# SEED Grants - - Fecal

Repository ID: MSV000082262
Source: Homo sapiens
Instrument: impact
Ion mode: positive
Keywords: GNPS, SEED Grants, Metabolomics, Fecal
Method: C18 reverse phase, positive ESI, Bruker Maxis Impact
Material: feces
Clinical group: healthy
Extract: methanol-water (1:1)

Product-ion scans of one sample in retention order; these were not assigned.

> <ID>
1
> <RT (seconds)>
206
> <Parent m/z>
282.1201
| MZ | Rel. Int. |
| ---: | ---: |
| 265.1871 | 9 |
| 263.0774 | 53 |
| 247.1777 | 8 |
| 246.0722 | 11 |
| 245.1360 | 14 |
| 245.0674 | 100 |
| 229.0894 | 4 |
| 228.0619 | 6 |
| 227.1262 | 18 |
| 227.0573 | 57 |
| 209.0453 | 13 |
| 207.0515 | 6 |
| 201.0433 | 7 |
| 189.1096 | 12 |
| 189.0420 | 20 |
| 183.0296 | 4 |
| 171.0997 | 15 |
| 171.0312 | 12 |
| 165.1369 | 4 |
| 153.0196 | 10 |
| 151.1214 | 4 |
| 135.0784 | 7 |
| 125.0948 | 31 |
| 107.0840 | 12 |
| 97.0994 | 21 |
| 83.0834 | 9 |
| 81.0675 | 5 |
| 79.0546 | 5 |

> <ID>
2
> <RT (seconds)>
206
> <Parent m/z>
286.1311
| MZ | Rel. Int. |
| ---: | ---: |
| 263.0815 | 15 |
| 257.0936 | 100 |
| 256.0448 | 15 |
| 251.1280 | 14 |
| 249.0888 | 21 |
| 245.0692 | 36 |
| 240.1359 | 27 |
| 239.0825 | 18 |
| 231.0798 | 25 |
| 229.0890 | 22 |
| 213.1041 | 16 |
| 209.1170 | 32 |
| 205.1212 | 14 |
| 203.0576 | 22 |
| 201.0639 | 14 |
| 198.1251 | 14 |
| 191.0730 | 16 |
| 189.0410 | 17 |
| 179.0023 | 14 |
| 174.0748 | 25 |
| 165.1374 | 19 |
| 139.0744 | 16 |
| 128.0687 | 64 |
| 125.0578 | 65 |
| 123.0782 | 19 |
| 111.0800 | 14 |
| 97.0662 | 14 |
| 82.0644 | 20 |

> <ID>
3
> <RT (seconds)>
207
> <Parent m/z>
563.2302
| MZ | Rel. Int. |
| ---: | ---: |
| 563.2296 | 4 |
| 337.1012 | 10 |
| 321.1277 | 9 |
| 320.1062 | 14 |
| 319.1029 | 100 |
| 307.1471 | 16 |
| 302.0961 | 7 |
| 301.0926 | 38 |
| 291.1175 | 8 |
| 285.1272 | 6 |
| 267.1547 | 14 |
| 263.0781 | 28 |
| 247.0906 | 17 |
| 245.0681 | 14 |

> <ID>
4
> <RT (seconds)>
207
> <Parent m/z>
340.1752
| MZ | Rel. Int. |
| ---: | ---: |
| 340.1752 | 69 |
| 338.1656 | 60 |
| 338.1051 | 28 |
| 337.6674 | 87 |
| 337.1624 | 22 |
| 278.0975 | 21 |
| 277.0965 | 33 |
| 267.1529 | 18 |
| 259.0822 | 21 |
| 252.0797 | 19 |
| 251.0784 | 74 |
| 240.0808 | 35 |
| 233.0671 | 49 |
| 221.1252 | 29 |
| 215.0578 | 18 |
| 208.0579 | 20 |
| 207.0533 | 46 |
| 193.1308 | 35 |
| 189.0452 | 21 |
| 181.0479 | 82 |
| 164.0713 | 32 |
| 163.0739 | 74 |
| 163.0272 | 33 |
| 161.0627 | 23 |
| 147.1145 | 22 |
| 136.0750 | 18 |
| 105.0320 | 100 |
| 89.0579 | 32 |

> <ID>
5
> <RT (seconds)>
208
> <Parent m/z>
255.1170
| MZ | Rel. Int. |
| ---: | ---: |
| 255.1168 | 11 |
| 253.1891 | 41 |
| 253.1348 | 5 |
| 238.0363 | 5 |
| 237.1909 | 6 |
| 236.1813 | 15 |
| 235.1784 | 100 |
| 234.9496 | 8 |
| 233.0668 | 9 |
| 228.0527 | 10 |
| 215.0565 | 7 |
| 211.1061 | 9 |
| 210.0433 | 15 |
| 208.1860 | 7 |
| 207.1836 | 43 |
| 199.0581 | 5 |
| 181.1312 | 8 |
| 167.1170 | 23 |
| 163.0338 | 6 |
| 152.1304 | 6 |
| 151.1204 | 12 |
| 149.0955 | 5 |
| 138.1128 | 20 |
| 137.1022 | 5 |
| 133.0993 | 6 |
| 108.0769 | 5 |
| 105.0677 | 7 |
| 105.0353 | 6 |

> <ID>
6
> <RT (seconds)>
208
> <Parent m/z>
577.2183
| MZ | Rel. Int. |
| ---: | ---: |
| 577.2192 | 100 |
| 575.2033 | 2 |
| 445.1786 | 2 |
| 416.1622 | 1 |
| 415.1624 | 2 |
| 379.1862 | 1 |
| 365.1317 | 3 |
| 351.1729 | 2 |
| 347.1469 | 2 |
| 338.1025 | 3 |
| 337.1630 | 2 |
| 337.1017 | 14 |
| 323.1441 | 2 |
| 321.1244 | 2 |
| 309.1629 | 3 |
| 308.1513 | 4 |
| 307.1487 | 24 |
| 293.1332 | 2 |
| 292.1230 | 2 |
| 291.1168 | 11 |
| 289.0912 | 2 |
| 267.1542 | 6 |
| 265.1385 | 10 |
| 263.1231 | 4 |
| 263.0803 | 4 |
| 211.0939 | 3 |
| 181.0489 | 1 |
| 167.0703 | 2 |

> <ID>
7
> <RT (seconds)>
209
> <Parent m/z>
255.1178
| MZ | Rel. Int. |
| ---: | ---: |
| 253.1893 | 42 |
| 253.1361 | 10 |
| 249.0892 | 8 |
| 245.0664 | 19 |
| 237.1940 | 7 |
| 236.1793 | 15 |
| 235.1777 | 100 |
| 227.0573 | 15 |
| 209.1643 | 7 |
| 209.1318 | 7 |
| 207.1842 | 32 |
| 205.1004 | 7 |
| 189.0415 | 14 |
| 181.1320 | 17 |
| 177.0672 | 7 |
| 168.1208 | 7 |
| 167.1163 | 71 |
| 153.0217 | 8 |
| 152.1282 | 9 |
| 151.1202 | 16 |
| 139.1202 | 12 |
| 138.1142 | 22 |
| 131.0840 | 9 |
| 123.0806 | 7 |
| 109.0711 | 9 |
| 96.0672 | 7 |
| 95.0570 | 6 |
| 93.0688 | 8 |

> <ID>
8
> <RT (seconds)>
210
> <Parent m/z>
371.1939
| MZ | Rel. Int. |
| ---: | ---: |
| 369.2222 | 100 |
| 369.1888 | 48 |
| 368.2071 | 15 |
| 351.2104 | 24 |
| 351.1788 | 14 |
| 349.1759 | 14 |
| 347.1667 | 13 |
| 311.1373 | 8 |
| 303.1374 | 9 |
| 283.1013 | 33 |
| 263.0790 | 32 |
| 245.0667 | 49 |
| 231.0823 | 10 |
| 227.0577 | 22 |
| 211.0901 | 16 |
| 209.1201 | 8 |
| 193.0801 | 12 |
| 183.0988 | 9 |
| 181.0814 | 9 |
| 149.0583 | 23 |
| 141.0880 | 9 |
| 137.0947 | 11 |
| 133.0820 | 9 |
| 125.0570 | 10 |
| 111.0426 | 8 |
| 107.0848 | 9 |
| 99.0431 | 10 |
| 89.0597 | 10 |

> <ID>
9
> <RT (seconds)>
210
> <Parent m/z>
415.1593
| MZ | Rel. Int. |
| ---: | ---: |
| 415.1585 | 7 |
| 281.0881 | 6 |
| 264.0809 | 10 |
| 263.0776 | 100 |
| 246.0709 | 11 |
| 245.0672 | 97 |
| 227.0569 | 34 |
| 209.0465 | 7 |
| 189.0423 | 5 |

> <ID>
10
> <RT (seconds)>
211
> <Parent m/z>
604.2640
| MZ | Rel. Int. |
| ---: | ---: |
| 433.1695 | 5 |
| 417.1638 | 4 |
| 416.1628 | 19 |
| 415.1593 | 100 |
| 264.0808 | 5 |
| 263.0775 | 57 |
| 245.0673 | 29 |
| 227.0569 | 8 |

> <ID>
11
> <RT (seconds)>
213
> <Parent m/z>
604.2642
| MZ | Rel. Int. |
| ---: | ---: |
| 433.1692 | 5 |
| 417.1634 | 4 |
| 416.1624 | 20 |
| 415.1589 | 100 |
| 281.0876 | 5 |
| 264.0807 | 7 |
| 263.0774 | 72 |
| 245.0671 | 35 |
| 227.0570 | 9 |

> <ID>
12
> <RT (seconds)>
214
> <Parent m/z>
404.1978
| MZ | Rel. Int. |
| ---: | ---: |
| 404.1982 | 100 |
| 402.1917 | 10 |
| 401.6939 | 27 |
| 401.1902 | 22 |
| 393.2030 | 6 |
| 391.1881 | 11 |
| 379.6757 | 5 |
| 379.1747 | 4 |
| 375.1950 | 5 |
| 365.1333 | 5 |
| 349.1795 | 7 |
| 347.1607 | 7 |
| 305.1528 | 7 |
| 303.1346 | 4 |
| 277.0937 | 6 |
| 263.0787 | 8 |
| 261.1308 | 6 |
| 251.0765 | 5 |
| 245.0670 | 13 |
| 238.0977 | 5 |
| 233.0696 | 6 |
| 207.0514 | 8 |
| 183.0751 | 4 |
| 181.0408 | 5 |
| 133.0844 | 4 |
| 111.0423 | 4 |
| 99.0435 | 6 |
| 89.0577 | 4 |
